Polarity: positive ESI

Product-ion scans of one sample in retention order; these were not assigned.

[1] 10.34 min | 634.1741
160.9769 <17>
177.1151 <18>
194.0909 <18>
217.1057 <32>
605.3310 <18>
630.4490 <24>
630.9379 <19>
631.4568 <21>
632.1761 <17>
634.1760 <100>

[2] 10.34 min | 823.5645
407.9694 <7>
430.2871 <7>
774.1900 <8>
774.8670 <11>
775.2067 <9>
819.2221 <7>
819.5546 <19>
820.5631 <9>
821.5590 <15>
823.5621 <100>

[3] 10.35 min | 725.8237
215.1454 <1>
305.8725 <1>
563.3779 <1>
679.4606 <1>
681.7064 <1>
685.4312 <1>
723.8383 <2>
723.9905 <1>
724.1832 <2>
725.8319 <100>

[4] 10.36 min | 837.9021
99.0815 <10>
351.2309 <7>
725.8354 <7>
726.1689 <6>
789.8632 <6>
833.8961 <7>
835.5900 <8>
836.0873 <7>
836.2391 <13>
837.9034 <100>

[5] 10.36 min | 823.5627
332.2092 <6>
504.8335 <7>
725.8297 <11>
803.5559 <7>
803.8774 <7>
819.2253 <7>
819.5255 <8>
820.0827 <8>
821.5686 <10>
823.5582 <100>

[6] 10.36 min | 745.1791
725.4921 <21>
725.8339 <30>
726.1692 <8>
740.8314 <9>
741.1731 <29>
741.5114 <12>
741.8373 <15>
742.5340 <8>
743.5253 <7>
745.1793 <100>

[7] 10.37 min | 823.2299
117.0905 <7>
774.1997 <9>
774.8487 <9>
818.9080 <7>
819.2182 <11>
819.5685 <9>
820.2128 <8>
821.2332 <8>
821.5715 <8>
823.2289 <100>

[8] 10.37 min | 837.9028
186.1232 <5>
725.5085 <7>
789.2136 <5>
834.2308 <4>
834.8959 <4>
835.5858 <9>
835.8999 <5>
836.1051 <10>
836.2519 <12>
837.9031 <100>

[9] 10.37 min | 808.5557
774.5430 <9>
788.8673 <11>
789.2006 <13>
789.5058 <7>
804.2266 <11>
804.5536 <32>
804.8849 <11>
805.5716 <13>
806.5726 <15>
808.5512 <100>

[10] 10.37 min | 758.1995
737.5177 <15>
740.1844 <23>
740.5132 <17>
754.5182 <17>
754.8481 <44>
755.0420 <23>
755.1751 <100>
755.5163 <52>
755.8365 <16>
758.2014 <16>

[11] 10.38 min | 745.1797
101.0973 <4>
725.4959 <15>
725.8353 <20>
726.1700 <8>
741.1717 <13>
741.5123 <18>
741.8557 <5>
742.5167 <4>
743.1878 <8>
745.1797 <100>

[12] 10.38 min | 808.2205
725.8198 <7>
759.8557 <10>
789.1938 <8>
803.8743 <15>
804.2175 <46>
804.5479 <49>
804.8807 <24>
805.5696 <9>
806.5649 <22>
808.2155 <100>

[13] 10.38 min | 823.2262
157.1217 <4>
745.8474 <5>
774.8721 <5>
808.2264 <4>
818.5682 <5>
819.2182 <9>
820.0754 <4>
820.5647 <5>
821.5807 <13>
823.2288 <100>

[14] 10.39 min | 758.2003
379.2661 <25>
725.8277 <32>
740.1647 <37>
752.8435 <29>
754.8488 <85>
755.1830 <100>
755.5209 <82>
756.1835 <30>
756.5408 <29>
758.1996 <38>

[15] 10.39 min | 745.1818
725.4960 <8>
725.8326 <9>
726.1608 <7>
726.4924 <5>
741.1796 <12>
741.5056 <7>
741.8556 <3>
743.1946 <6>
743.5131 <6>
745.1798 <100>

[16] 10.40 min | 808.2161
725.5057 <8>
788.8683 <17>
803.8758 <23>
804.0682 <8>
804.2124 <33>
804.5582 <24>
804.8917 <22>
805.5490 <16>
806.5646 <13>
808.2204 <100>

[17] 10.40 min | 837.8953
305.8699 <6>
726.1622 <7>
774.8585 <8>
834.5979 <11>
835.1002 <7>
835.6037 <8>
836.0887 <9>
836.2378 <7>
836.3462 <6>
837.9014 <100>

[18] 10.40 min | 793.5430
774.1896 <15>
774.5225 <13>
789.1980 <22>
789.5377 <79>
789.8721 <100>
790.2083 <47>
790.5358 <18>
790.5752 <12>
791.5660 <11>
793.5409 <31>

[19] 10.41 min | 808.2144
759.8463 <7>
788.8718 <8>
789.5350 <8>
803.8923 <9>
804.2133 <55>
804.5472 <36>
805.2180 <7>
805.5676 <9>
806.5693 <17>
808.2144 <100>

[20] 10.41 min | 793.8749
740.4938 <10>
740.8546 <8>
774.5193 <22>
774.8725 <14>
775.2104 <13>
789.5380 <28>
789.8787 <62>
790.2075 <43>
790.5654 <15>
793.8723 <100>

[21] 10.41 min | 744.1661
725.5016 <11>
725.8278 <11>
726.5106 <10>
740.1703 <27>
740.5058 <100>
740.8406 <70>
741.1744 <56>
741.5034 <20>
741.8331 <10>
744.1741 <61>

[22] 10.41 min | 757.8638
117.0905 <44>
175.1335 <69>
332.2090 <35>
409.2715 <38>
754.5128 <63>
754.8480 <100>
755.1832 <88>
755.5182 <80>
756.0395 <43>
756.1836 <34>

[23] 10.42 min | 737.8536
267.1772 <42>
371.2335 <28>
467.3045 <25>
496.3290 <31>
733.9948 <44>
734.1762 <26>
734.8328 <100>
735.1649 <70>
735.5014 <48>
736.1570 <31>

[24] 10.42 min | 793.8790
774.1910 <23>
774.5179 <12>
774.8701 <20>
789.2123 <11>
789.5370 <35>
789.8680 <51>
790.2098 <21>
790.5634 <13>
791.5602 <11>
793.8773 <100>

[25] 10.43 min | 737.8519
408.2628 <36>
438.7762 <38>
496.3261 <45>
524.3436 <36>
553.8585 <38>
734.0146 <52>
734.8162 <70>
735.1644 <100>
735.4967 <95>
735.8268 <88>

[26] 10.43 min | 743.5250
496.3331 <10>
725.4956 <17>
740.1710 <84>
740.2326 <15>
740.4989 <88>
740.8378 <100>
741.0171 <12>
741.1779 <42>
741.5093 <15>
743.5284 <16>

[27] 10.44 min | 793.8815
745.1791 <7>
774.2013 <8>
774.5283 <14>
789.5363 <14>
789.8732 <35>
790.2082 <15>
790.5439 <11>
791.8955 <13>
792.2152 <7>
793.8718 <100>

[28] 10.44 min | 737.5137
117.0889 <47>
267.1765 <46>
380.2496 <34>
409.2620 <43>
496.3364 <39>
734.0184 <35>
734.8265 <98>
735.1687 <100>
735.4659 <38>
735.8402 <56>

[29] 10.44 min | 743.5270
186.1218 <12>
726.1586 <13>
739.8425 <12>
740.1754 <100>
740.5025 <90>
740.8422 <53>
740.9753 <10>
741.0098 <10>
741.1719 <37>
741.4954 <19>

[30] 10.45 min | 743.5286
215.1461 <12>
286.8559 <11>
739.9937 <12>
740.1697 <77>
740.2366 <18>
740.5045 <100>
740.8387 <54>
741.1742 <36>
741.5092 <12>
743.5239 <13>

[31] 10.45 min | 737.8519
248.1638 <60>
286.8643 <53>
379.2362 <61>
438.3012 <65>
467.3069 <80>
467.8100 <57>
734.8327 <62>
735.1613 <100>
735.4962 <91>
735.8200 <73>

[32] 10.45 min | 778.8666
725.4977 <10>
759.8574 <10>
760.1860 <12>
774.5359 <38>
774.8649 <100>
775.1982 <85>
775.5373 <39>
775.8728 <8>
776.5558 <12>
778.8568 <24>

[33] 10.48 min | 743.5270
505.3394 <19>
725.8271 <16>
737.4958 <18>
740.1700 <100>
740.5109 <68>
740.7454 <19>
740.8381 <68>
741.0231 <25>
741.1778 <19>
741.8453 <22>

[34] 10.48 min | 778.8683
725.8328 <11>
759.5217 <15>
759.8463 <16>
759.8962 <10>
760.1807 <12>
774.5315 <31>
774.8635 <100>
775.1998 <92>
775.5377 <31>
778.8605 <41>

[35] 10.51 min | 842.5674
467.3103 <20>
793.8767 <25>
823.5666 <24>
838.2349 <100>
838.5668 <94>
838.9094 <36>
839.2268 <25>
840.5878 <24>
840.8217 <22>
842.5722 <83>
